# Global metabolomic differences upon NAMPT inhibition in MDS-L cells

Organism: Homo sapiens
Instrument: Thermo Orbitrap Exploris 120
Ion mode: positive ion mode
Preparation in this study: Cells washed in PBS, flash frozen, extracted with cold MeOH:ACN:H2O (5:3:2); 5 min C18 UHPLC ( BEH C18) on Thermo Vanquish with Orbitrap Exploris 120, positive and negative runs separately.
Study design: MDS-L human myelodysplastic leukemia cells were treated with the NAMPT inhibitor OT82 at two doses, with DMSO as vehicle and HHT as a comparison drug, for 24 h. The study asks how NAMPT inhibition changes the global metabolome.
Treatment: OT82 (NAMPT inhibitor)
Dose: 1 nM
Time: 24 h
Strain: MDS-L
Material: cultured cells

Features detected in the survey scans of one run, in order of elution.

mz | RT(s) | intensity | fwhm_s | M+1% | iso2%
289.966 | 8 | 3.1e4 | 4 | - | -
86.097 | 8 | 2.6e4 | 2 | - | -
119.029 | 8 | 6.9e4 | 6 | - | -
273.892 | 8 | 4.2e4 | 10 | - | -
153.959 | 8 | 3.5e4 | 12 | - | -
101.012 | 9 | 1.1e5 | 5 | - | -
155.107 | 9 | 2.9e4 | 30 | - | -
121.065 | 9 | 4.4e5 | 32 | - | -
115.964 | 9 | 3.5e5 | 27 | - | -
68.993 | 9 | 2.8e5 | 2 | - | -
112.520 | 9 | 8.3e4 | 1 | - | -
79.520 | 9 | 2.9e4 | 10 | - | -
283.370 | 9 | 2.7e4 | 1 | - | -
141.055 | 10 | 3.3e4 | 5 | - | -
130.159 | 10 | 2.6e5 | 28 | - | -
187.959 | 10 | 3.5e4 | 2 | - | -
255.376 | 10 | 8.4e4 | 17 | - | -
252.886 | 10 | 4.7e4 | 11 | - | -
231.916 | 10 | 3.1e4 | 2 | - | -
113.029 | 10 | 2.7e4 | 2 | - | -
120.027 | 11 | 4.6e4 | 2 | - | -
265.886 | 12 | 3.3e4 | 9 | - | -
131.162 | 12 | 2.9e4 | 32 | - | -
129.055 | 12 | 6.7e4 | 6 | - | -
291.378 | 12 | 4.1e4 | 18 | - | -
283.370 | 12 | 2.9e4 | 11 | - | -
113.023 | 12 | 2.6e4 | 27 | - | -
149.045 | 12 | 2.9e4 | 22 | - | -
91.025 | 12 | 2.7e4 | 4 | - | -
154.086 | 12 | 2.7e4 | 12 | - | -
264.381 | 13 | 4.0e4 | 11 | - | -
177.973 | 13 | 3.0e4 | 20 | - | -
173.081 | 13 | 2.8e4 | 6 | - | -
278.897 | 13 | 2.8e4 | 29 | - | -
91.028 | 13 | 1.4e5 | 8 | - | -
128.107 | 13 | 3.1e4 | 3 | - | -
131.082 | 13 | 3.0e4 | 22 | - | -
148.958 | 13 | 2.7e4 | 21 | - | -
133.068 | 14 | 2.9e4 | 27 | - | -
259.402 | 14 | 4.7e4 | 24 | - | -
270.910 | 14 | 3.4e4 | 20 | - | -
139.003 | 14 | 2.7e4 | 29 | - | -
157.086 | 14 | 3.4e4 | 8 | - | -
87.506 | 14 | 3.3e4 | 6 | - | -
241.216 | 14 | 2.8e4 | 27 | - | -
112.520 | 15 | 6.3e4 | 2 | - | -
181.996 | 15 | 4.1e4 | 6 | - | -
261.891 | 15 | 3.6e4 | 9 | - | -
94.546 | 15 | 2.9e4 | 11 | - | -
173.081 | 15 | 2.7e4 | 5 | - | -
222.112 | 15 | 3.2e4 | 33 | - | -
292.376 | 15 | 1.3e5 | 28 | 18 | -
120.027 | 15 | 5.4e4 | 5 | - | -
303.884 | 15 | 1.7e5 | 28 | - | -
266.884 | 15 | 9.1e4 | 18 | - | -
100.033 | 15 | 3.4e4 | 6 | - | -
254.378 | 15 | 3.2e4 | 14 | - | -
149.956 | 16 | 1.8e5 | 25 | - | -
91.028 | 16 | 1.3e5 | 4 | - | -
117.935 | 16 | 3.6e4 | 29 | - | -
172.996 | 16 | 2.9e4 | 3 | - | -
177.055 | 16 | 2.6e4 | 5 | - | -
90.009 | 16 | 3.0e5 | 22 | - | -
91.009 | 16 | 4.9e4 | 7 | - | -
175.942 | 16 | 3.3e4 | 18 | - | -
190.988 | 16 | 3.8e4 | 11 | - | -
258.886 | 16 | 3.2e4 | 26 | - | -
112.520 | 17 | 7.9e4 | 6 | - | -
96.961 | 17 | 5.1e4 | 29 | - | -
140.069 | 17 | 3.1e4 | 15 | - | -
101.011 | 17 | 9.5e4 | 5 | - | -
160.097 | 17 | 3.7e4 | 30 | - | -
119.029 | 17 | 4.3e4 | 2 | - | -
519.139 | 17 | 2.7e4 | 29 | - | -
97.010 | 17 | 2.7e4 | 2 | - | -
151.075 | 17 | 2.7e4 | 24 | - | -
187.960 | 19 | 5.2e4 | 25 | - | -
113.035 | 20 | 2.7e4 | 28 | - | -
254.949 | 20 | 8.8e4 | 26 | - | -
101.012 | 20 | 9.6e4 | 9 | - | -
173.081 | 20 | 2.6e4 | 2 | - | -
129.055 | 21 | 6.6e4 | 22 | - | -
101.020 | 21 | 2.6e4 | 4 | - | -
204.967 | 22 | 1.2e5 | 29 | - | -
289.966 | 22 | 3.7e4 | 22 | - | -
265.886 | 22 | 2.8e4 | 11 | - | -
184.961 | 22 | 6.6e4 | 29 | - | -
112.520 | 22 | 6.2e4 | 2 | - | -
119.029 | 22 | 3.6e4 | 2 | - | -
79.021 | 22 | 3.1e4 | 28 | - | -
91.054 | 22 | 3.1e4 | 30 | - | -
79.520 | 22 | 3.3e4 | 13 | - | -
284.911 | 23 | 3.6e4 | 25 | - | -
129.979 | 23 | 2.7e4 | 9 | - | -
169.977 | 23 | 3.1e4 | 24 | - | -
120.027 | 24 | 5.5e4 | 3 | - | -
466.817 | 24 | 4.0e4 | 20 | - | -
172.153 | 24 | 2.6e4 | 29 | - | -
186.993 | 24 | 7.3e4 | 26 | - | -
301.474 | 24 | 4.5e4 | 26 | - | -
485.812 | 24 | 1.3e5 | 21 | - | -
169.998 | 24 | 3.9e4 | 30 | - | -
146.982 | 24 | 2.9e4 | 19 | - | -
483.817 | 26 | 2.7e4 | 15 | - | -
465.806 | 26 | 2.6e4 | 21 | - | -
299.889 | 26 | 3.3e4 | 11 | - | -
112.520 | 27 | 6.4e4 | 5 | - | -
155.993 | 27 | 2.6e4 | 4 | - | -
224.128 | 28 | 3.3e4 | 32 | - | -
96.045 | 28 | 3.6e4 | 30 | - | -
299.079 | 28 | 2.9e4 | 21 | - | -
119.029 | 28 | 2.9e4 | 4 | - | -
101.012 | 29 | 1.0e5 | 8 | - | -
227.983 | 29 | 4.6e4 | 24 | - | -
197.993 | 29 | 2.9e4 | 16 | - | -
177.975 | 29 | 2.8e4 | 21 | - | -
91.028 | 29 | 1.3e5 | 16 | - | -
70.013 | 29 | 4.8e5 | 29 | - | -
86.006 | 29 | 3.2e4 | 9 | - | -
172.996 | 30 | 2.6e4 | 6 | - | -
97.534 | 30 | 2.9e4 | 17 | - | -
142.050 | 30 | 2.7e4 | 30 | - | -
142.086 | 30 | 2.7e4 | 27 | - | -
467.801 | 31 | 1.2e5 | 22 | - | -
189.008 | 31 | 2.7e4 | 22 | - | -
208.944 | 31 | 5.1e4 | 23 | - | -
175.977 | 31 | 3.4e4 | 6 | - | -
120.027 | 32 | 5.2e4 | 5 | - | -
283.370 | 32 | 2.8e4 | 6 | - | -
112.520 | 32 | 6.6e4 | 6 | - | -
181.996 | 32 | 3.1e4 | 12 | - | -
159.965 | 32 | 1.1e5 | 29 | - | -
236.939 | 33 | 1.9e5 | 28 | - | -
98.016 | 33 | 3.2e4 | 4 | - | -
468.802 | 33 | 3.0e4 | 6 | - | -
200.766 | 33 | 2.0e5 | 4 | 21 | -
308.134 | 33 | 3.5e4 | 3 | - | -
155.994 | 34 | 3.0e4 | 5 | - | -
137.060 | 34 | 2.6e4 | 5 | - | -
307.653 | 34 | 2.9e5 | 4 | 26 | -
94.545 | 34 | 1.0e5 | 1 | - | -
135.945 | 34 | 3.6e4 | 30 | - | -
74.032 | 34 | 2.5e5 | 1 | - | -
176.092 | 34 | 7.5e4 | 4 | - | -
291.640 | 34 | 7.2e4 | 4 | - | -
300.645 | 34 | 5.3e4 | 4 | - | -
508.828 | 34 | 3.9e4 | 24 | - | -
119.029 | 34 | 3.2e4 | 6 | - | -
84.038 | 35 | 1.1e5 | 2 | - | -
91.045 | 35 | 1.1e5 | 3 | - | -
255.939 | 35 | 1.0e5 | 2 | - | -
103.552 | 35 | 7.2e4 | 2 | - | -
103.543 | 35 | 3.3e4 | 2 | - | -
128.971 | 35 | 3.2e4 | 29 | - | -
87.506 | 35 | 3.2e4 | 4 | - | -
123.040 | 35 | 4.5e5 | 2 | - | -
110.009 | 35 | 3.6e5 | 2 | 15 | 14
94.546 | 35 | 3.4e5 | 2 | - | -
96.553 | 35 | 3.1e5 | 2 | - | -
74.531 | 35 | 2.9e5 | 2 | - | -
343.145 | 35 | 2.0e5 | 2 | 26 | -
100.025 | 35 | 2.0e5 | 2 | 12 | 13
152.036 | 35 | 1.9e5 | 2 | - | -
94.547 | 35 | 1.9e5 | 2 | - | -
143.959 | 35 | 1.3e5 | 28 | - | -
72.028 | 35 | 1.1e5 | 3 | - | -
82.014 | 35 | 9.0e4 | 2 | - | -
132.077 | 35 | 8.2e4 | 2 | - | -
227.944 | 35 | 6.2e4 | 2 | - | -
242.000 | 35 | 5.9e4 | 2 | - | -
125.038 | 35 | 5.9e4 | 2 | - | -
103.055 | 35 | 4.5e4 | 2 | - | -
118.035 | 35 | 4.1e4 | 2 | - | -
97.053 | 35 | 3.9e4 | 2 | - | -
273.949 | 35 | 3.9e4 | 1 | - | -
71.531 | 35 | 3.1e4 | 2 | - | -
109.561 | 35 | 3.0e4 | 2 | - | -
97.055 | 35 | 2.9e4 | 1 | - | -
220.111 | 35 | 2.8e4 | 3 | - | -
322.924 | 35 | 2.6e4 | 1 | - | -
95.044 | 35 | 4.4e5 | 2 | - | -
74.032 | 35 | 2.9e5 | 2 | - | -
65.073 | 35 | 2.6e5 | 3 | - | -
91.543 | 35 | 2.2e5 | 2 | - | -
89.545 | 35 | 1.4e5 | 2 | - | -
102.115 | 35 | 1.3e5 | 2 | - | -
141.051 | 35 | 9.5e4 | 2 | - | -
146.030 | 35 | 8.0e4 | 2 | - | -
103.053 | 35 | 6.5e4 | 2 | - | -
97.552 | 35 | 4.9e4 | 2 | - | -
234.431 | 35 | 4.4e4 | 2 | - | -
203.007 | 35 | 3.1e4 | 1 | - | -
112.112 | 36 | 2.9e5 | 4 | 8 | -
71.529 | 36 | 1.1e5 | 2 | - | -
169.046 | 36 | 9.3e4 | 2 | - | -
250.960 | 36 | 8.4e4 | 2 | - | -
82.039 | 36 | 4.1e4 | 1 | - | -
265.016 | 36 | 3.9e4 | 2 | - | -
95.546 | 36 | 3.9e4 | 2 | - | -
168.444 | 36 | 3.6e4 | 2 | - | -
